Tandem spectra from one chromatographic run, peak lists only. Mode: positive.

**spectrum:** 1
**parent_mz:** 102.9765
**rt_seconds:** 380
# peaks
(76.9705,5)
(77.0240,12)
(79.0263,12)
(81.1110,6)
(84.9681,8)
(86.0292,53)
(87.1091,5)
(87.9949,15)
(88.0313,91)
(91.0092,8)
(97.0356,100)
(99.0308,12)

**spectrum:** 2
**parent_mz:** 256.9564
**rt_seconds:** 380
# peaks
(84.9672,100)
(128.9557,9)
(132.9630,9)
(158.9324,89)
(162.9312,9)
(176.9445,18)
(180.9670,9)
(186.9273,23)
(194.9494,23)
(200.0514,9)
(210.9387,13)
(214.9219,9)
(232.9190,11)
(250.9418,25)

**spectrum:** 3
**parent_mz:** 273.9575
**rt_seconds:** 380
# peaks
(84.9665,100)
(95.0553,16)
(102.9757,23)
(130.9374,14)
(158.9338,21)
(161.1836,13)
(168.9516,17)
(176.9499,19)
(194.9526,24)
(196.9306,15)
(199.9469,13)
(200.9725,18)
(222.9493,15)
(234.9630,14)

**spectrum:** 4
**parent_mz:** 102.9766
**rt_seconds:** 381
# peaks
(79.0254,63)
(84.9669,22)
(87.0270,9)
(88.0303,100)
(90.0263,17)
(97.0337,58)
(99.0274,6)

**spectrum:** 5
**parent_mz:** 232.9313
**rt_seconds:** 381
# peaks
(84.9670,100)
(104.9712,7)
(114.9284,10)
(128.9881,7)
(158.0214,8)
(158.9328,39)
(160.9917,8)
(166.0910,7)
(167.9229,7)
(170.9717,8)
(176.9430,11)
(194.9543,17)
(220.0312,8)
(222.9490,22)

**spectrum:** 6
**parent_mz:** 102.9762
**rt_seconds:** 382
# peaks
(77.0235,5)
(78.0934,6)
(79.0256,15)
(84.0804,4)
(86.0248,4)
(87.1199,3)
(88.0298,100)
(90.0275,6)
(96.9144,7)
(97.0340,43)

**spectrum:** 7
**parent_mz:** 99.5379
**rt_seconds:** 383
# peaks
(74.9453,16)
(74.9810,15)
(76.9417,22)
(79.0070,26)
(79.0277,100)
(86.0238,29)
(87.0058,42)
(88.0127,44)
(90.9531,16)
(92.9516,33)
(97.0149,91)
(98.0144,71)

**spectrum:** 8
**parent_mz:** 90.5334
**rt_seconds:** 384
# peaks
(87.0125,23)
(88.0117,20)
(88.0294,100)

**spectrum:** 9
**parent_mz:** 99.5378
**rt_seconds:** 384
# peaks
(74.9459,13)
(78.0070,14)
(78.9663,13)
(79.0260,10)
(84.9509,10)
(86.9517,9)
(87.0107,37)
(88.0123,29)
(89.0099,12)
(95.0326,11)
(96.0140,23)
(97.0154,100)
(98.0161,40)

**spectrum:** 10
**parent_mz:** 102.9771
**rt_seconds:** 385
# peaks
(77.0259,11)
(79.0258,82)
(81.0423,6)
(84.9650,25)
(85.8963,11)
(86.0310,8)
(88.0307,100)
(90.0277,10)
(92.9490,5)
(97.0359,68)
(98.0163,12)
(102.9772,6)

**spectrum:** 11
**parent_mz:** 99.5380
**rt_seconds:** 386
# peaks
(74.9445,6)
(77.0200,9)
(85.0017,11)
(87.0129,23)
(87.9703,8)
(88.0319,9)
(90.9544,20)
(96.0156,31)
(97.0166,100)
(97.0351,23)
(98.0151,35)

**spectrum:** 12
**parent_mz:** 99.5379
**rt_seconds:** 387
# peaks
(74.9449,21)
(84.0084,17)
(86.9228,10)
(87.0127,41)
(88.0106,27)
(88.0308,34)
(89.0011,15)
(90.9550,11)
(92.9540,33)
(94.0139,15)
(94.0823,14)
(96.0158,24)
(97.0174,100)
(98.0158,15)

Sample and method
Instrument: impact
Run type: blank
Method: LC-MS C18 positive ESI, maXis Impact
Accession: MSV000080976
